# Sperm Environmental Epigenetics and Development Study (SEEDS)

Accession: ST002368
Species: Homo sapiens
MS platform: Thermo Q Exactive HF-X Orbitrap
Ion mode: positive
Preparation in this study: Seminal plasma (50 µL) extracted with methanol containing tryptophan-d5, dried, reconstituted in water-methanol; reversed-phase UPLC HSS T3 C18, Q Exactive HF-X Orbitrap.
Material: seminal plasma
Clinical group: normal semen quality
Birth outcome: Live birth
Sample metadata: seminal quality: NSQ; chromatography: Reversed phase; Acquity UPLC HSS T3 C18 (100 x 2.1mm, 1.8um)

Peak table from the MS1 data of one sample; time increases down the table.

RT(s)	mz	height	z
38	138.5814	8.9e6	-
38	290.1455	4.4e6	-
38	126.0220	3.8e6	-
38	88.0757	2.4e6	-
39	216.0631	1.8e7	-
39	148.0796	1.5e7	-
39	85.0477	1.4e7	-
39	285.1191	1.0e7	-
39	163.1093	6.4e6	-
39	86.0964	3.8e6	-
39	220.0815	3.0e6	-
39	91.0583	2.8e6	-
40	205.0682	8.6e6	-
40	191.0662	5.0e6	-
40	268.1024	2.1e6	-
41	99.0440	2.7e7	-
41	260.0528	1.6e7	-
41	109.0285	1.6e7	-
41	183.0863	1.4e7	-
41	87.0441	1.3e7	-
41	128.0423	1.1e7	-
41	115.0384	1.1e7	-
41	247.0575	9.9e6	-
41	155.0104	9.9e6	-
41	163.0600	9.8e6	-
41	335.0733	9.1e6	-
41	369.1501	7.9e6	-
41	385.1450	7.3e6	-
41	129.0547	6.6e6	-
41	81.0335	6.6e6	-
41	86.0318	6.4e6	-
41	173.0209	6.2e6	-
41	187.0713	5.0e6	-
41	309.1288	4.5e6	-
41	105.0546	3.8e6	-
41	101.0234	3.8e6	-
41	180.0866	3.0e6	-
41	365.1051	2.9e6	-
41	255.0644	2.9e6	-
41	170.0448	2.3e6	-
41	73.0284	2.1e6	-
41	172.0604	2.1e6	-
41	142.0488	2.0e6	-
41	317.0621	1.6e6	-
41	83.0491	1.4e6	-
41	291.1185	1.1e6	-
42	87.0795	5.3e6	-
42	119.0339	4.3e6	-
42	117.0547	3.4e6	-
42	250.0919	2.1e6	-
42	658.2552	2.0e6	-
42	324.0923	1.7e6	-
42	191.1026	2.2e7	-
42	277.1398	2.1e7	-
42	157.0608	1.6e7	-
42	94.0651	1.4e7	-
42	75.0441	6.8e6	-
42	93.0547	5.9e6	-
42	70.0651	4.2e6	-
42	189.1051	3.6e6	-
44	116.0683	1.6e7	-
44	302.0980	1.3e7	-
44	235.1188	8.7e6	-
44	366.1392	7.3e6	-
44	280.1025	5.0e6	-
44	512.1975	4.4e6	-
44	162.0761	4.0e6	-
44	173.0421	2.4e6	-
44	332.0949	2.1e6	-
44	262.0920	1.9e6	-
44	314.0981	1.1e6	-
44	465.1691	2.8e7	1
44	282.1181	2.8e7	-
44	139.0584	2.3e7	-
44	351.6153	1.5e7	-
44	98.0601	1.5e7	-
44	263.0872	1.4e7	-
44	333.1402	6.5e6	-
44	341.1552	6.3e6	-
44	108.0444	5.3e6	-
44	241.0706	4.7e6	-
44	114.0550	4.3e6	-
44	140.0706	4.3e6	-
44	245.0769	3.5e6	-
44	156.0656	2.6e6	-
44	171.1492	2.0e6	-
44	143.0336	1.7e6	-
44	100.0393	1.5e6	-
44	82.0651	1.3e6	-
44	112.1121	1.1e6	-
45	146.0812	1.8e7	-
45	498.1930	1.6e7	-
45	287.2439	1.5e7	-
45	74.0964	1.5e7	-
45	230.7891	9.6e6	-
45	213.0869	5.3e6	-
45	234.1084	4.6e6	-
45	243.1087	3.5e6	-
45	173.0921	2.7e6	-
45	322.0218	2.3e6	-
45	100.0757	1.8e6	-
45	224.1128	1.3e6	-
45	192.0866	1.2e6	-
46	296.4003	2.7e7	-
46	398.8424	2.4e7	-
46	217.1057	1.7e7	-
46	238.0379	1.6e7	-
46	338.8246	9.6e6	-
46	203.1026	9.2e6	-
46	384.1499	7.3e6	-
46	246.0906	7.1e6	-
46	272.1716	4.7e6	-
46	363.1508	4.4e6	-
46	331.1608	3.7e6	-
46	110.0601	3.7e6	-
46	252.1077	3.1e6	-
46	530.2085	3.1e6	-
46	331.8174	3.0e6	-
46	257.1243	2.4e6	-
46	249.1158	2.3e6	-
46	335.0946	2.1e6	-
46	80.0495	1.8e6	-
46	552.1902	1.6e6	-
46	228.0978	1.5e6	-
46	206.1023	1.5e6	-
46	367.1426	1.3e6	-
47	130.0864	2.1e7	1
47	84.0808	1.5e7	-
47	176.0918	1.2e7	-
47	129.1023	4.5e6	-
47	246.1083	3.0e6	-
47	139.5311	2.7e6	-
48	134.1176	9.3e6	-
48	364.1348	5.8e6	-
48	142.0498	3.2e6	-
48	314.0843	1.5e6	-
49	274.0919	1.5e7	1
49	115.0390	1.3e7	-
49	160.0605	1.2e7	-
49	103.0390	8.5e6	-
49	292.1024	7.3e6	1
49	141.0659	5.1e6	-
49	102.1152	4.5e6	-
49	90.0914	4.4e6	-
49	143.0340	4.2e6	-
49	657.2350	2.7e6	-
49	697.2276	2.1e6	-
49	349.1102	1.7e6	-
49	111.0917	1.6e6	-
49	398.1291	1.4e6	-
49	124.0394	1.3e6	-
49	121.0285	1.2e6	-
49	234.0608	1.2e6	-
49	338.4964	1.1e6	-
50	187.0577	2.4e7	1
50	192.0325	8.2e6	-
50	151.5605	6.8e6	-
50	112.0506	2.1e6	-
50	93.6019	1.9e6	-
50	161.0444	1.8e6	-
50	85.0886	1.8e6	-
50	313.1139	1.1e6	-
51	296.3955	1.4e7	-
51	591.7843	1.3e7	2
51	212.1085	9.2e6	-
51	296.6463	6.8e6	-
51	319.4857	6.2e6	-
51	260.0763	5.6e6	-
51	362.5037	3.5e6	-
51	299.0847	3.0e6	-
51	214.0709	2.7e6	-
51	221.1032	2.1e6	-
51	216.0978	2.0e6	-
51	185.0421	1.7e6	-
51	265.0003	1.6e6	-
52	467.5431	1.6e7	3
52	459.5482	1.4e7	3
52	287.1170	9.7e6	-
52	146.0449	8.3e6	-
52	150.9689	7.0e6	-
52	216.6262	4.6e6	-
52	136.9532	4.6e6	-
52	405.1615	4.0e6	-
52	194.0482	3.5e6	-
52	272.6271	3.0e6	-
52	675.2456	3.0e6	1
52	338.1260	2.9e6	-
52	111.0554	2.8e6	-
52	332.6482	2.4e6	-
52	104.9634	2.3e6	-
52	144.9975	1.4e6	-
52	191.9718	1.2e6	-
52	307.1322	1.1e6	-
53	331.6586	4.6e6	-
53	628.2688	4.2e6	-
53	135.0841	4.1e6	-
53	192.1230	3.7e6	-
53	215.6059	3.4e6	-
53	231.1702	2.8e6	-
53	350.1443	2.1e6	-
